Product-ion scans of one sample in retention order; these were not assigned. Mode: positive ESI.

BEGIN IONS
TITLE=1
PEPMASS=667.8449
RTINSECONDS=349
120.081 7
147.075 5
229.153 7
244.129 45
245.128 11
278.148 8
296.156 4
341.181 100
342.183 16
391.234 6
395.229 4
419.228 5
473.274 4
488.246 4
526.269 6
599.320 9
600.321 4
617.331 5
END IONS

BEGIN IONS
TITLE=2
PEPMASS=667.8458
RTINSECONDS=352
120.081 6
147.077 6
209.089 8
244.128 62
245.130 8
268.167 6
278.151 8
296.159 10
341.181 100
342.183 21
391.234 7
419.227 8
473.272 5
526.267 9
599.319 9
600.320 6
617.327 8
665.323 8
END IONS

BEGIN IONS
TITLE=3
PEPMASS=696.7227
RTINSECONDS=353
197.164 4
201.123 9
225.158 7
229.156 6
245.113 85
246.115 10
342.179 14
360.190 4
376.221 9
427.268 4
455.262 11
473.275 100
474.277 26
475.282 5
486.271 5
583.324 22
584.326 12
638.353 5
END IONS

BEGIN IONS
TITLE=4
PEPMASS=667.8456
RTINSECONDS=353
120.081 8
147.075 8
209.092 5
229.156 9
244.129 55
245.128 11
268.167 6
278.149 11
296.163 7
341.181 100
342.184 17
391.236 7
395.226 5
473.275 6
488.256 5
526.265 6
599.323 9
617.327 5
END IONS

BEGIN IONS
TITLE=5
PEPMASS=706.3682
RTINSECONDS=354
213.085 5
230.113 100
231.116 12
312.154 10
337.222 21
338.225 4
365.218 27
383.228 23
384.233 5
399.201 5
411.223 39
412.225 7
574.286 10
581.345 5
594.324 14
595.331 5
609.339 16
610.344 6
END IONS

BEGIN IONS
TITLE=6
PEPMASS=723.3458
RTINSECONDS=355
146.081 8
212.101 23
229.154 100
230.113 11
230.158 17
280.202 15
289.102 16
308.195 9
360.140 21
379.197 17
439.290 44
440.248 45
440.291 18
534.217 22
535.219 9
561.339 9
589.334 8
647.302 8
END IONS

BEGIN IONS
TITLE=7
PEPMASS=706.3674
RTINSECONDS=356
183.149 6
213.086 9
230.113 100
231.115 10
245.124 6
252.134 5
312.155 11
337.223 23
365.218 23
383.228 28
384.231 7
399.198 6
411.223 43
412.226 10
574.287 10
594.322 19
595.328 6
609.336 14
END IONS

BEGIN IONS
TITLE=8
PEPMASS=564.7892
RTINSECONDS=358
136.074 28
137.084 8
155.079 10
183.149 26
213.086 16
217.133 15
229.157 10
230.114 100
231.115 15
240.168 6
245.124 12
252.135 18
337.221 45
338.232 6
365.218 25
366.222 10
388.185 11
563.283 8
END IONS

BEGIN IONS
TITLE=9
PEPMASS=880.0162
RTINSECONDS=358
183.148 7
215.142 9
226.152 7
227.106 10
229.156 18
230.115 12
244.129 20
245.113 37
254.149 9
342.181 13
344.184 23
360.190 15
376.188 12
440.251 8
473.274 100
474.276 37
583.328 21
638.347 11
END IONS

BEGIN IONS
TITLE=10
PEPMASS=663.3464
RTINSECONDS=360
169.133 21
229.154 45
230.112 24
233.128 91
245.119 16
259.179 50
260.184 13
261.122 100
279.136 16
286.175 12
287.175 57
288.177 12
376.185 82
377.188 20
383.227 39
384.227 29
409.205 19
437.204 18
END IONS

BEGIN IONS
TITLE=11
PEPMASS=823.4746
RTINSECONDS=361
195.110 2
197.126 4
215.139 3
226.156 5
229.152 6
230.111 4
245.111 5
263.139 17
264.143 2
360.191 100
361.195 23
362.197 4
376.189 2
409.243 4
459.259 4
460.258 3
537.301 4
638.354 4
END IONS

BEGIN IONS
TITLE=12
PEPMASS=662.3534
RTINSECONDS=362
116.070 13
217.131 12
229.154 28
230.113 56
233.127 64
245.129 12
259.181 66
261.122 100
262.125 17
279.140 10
287.173 52
288.183 11
326.205 10
337.216 10
365.224 12
376.186 99
377.188 12
384.221 15
END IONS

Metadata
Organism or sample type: Cutibacterium acnes
Mass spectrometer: maXis
Sample: medium: BHI liquid medium; setting: anaerobic culture; strain: KPA171202; material: culture supernatant XAD16 extract; method: C18 reversed phase, ESI positive, maXis Q-TOF; treatment: monoculture
Dataset: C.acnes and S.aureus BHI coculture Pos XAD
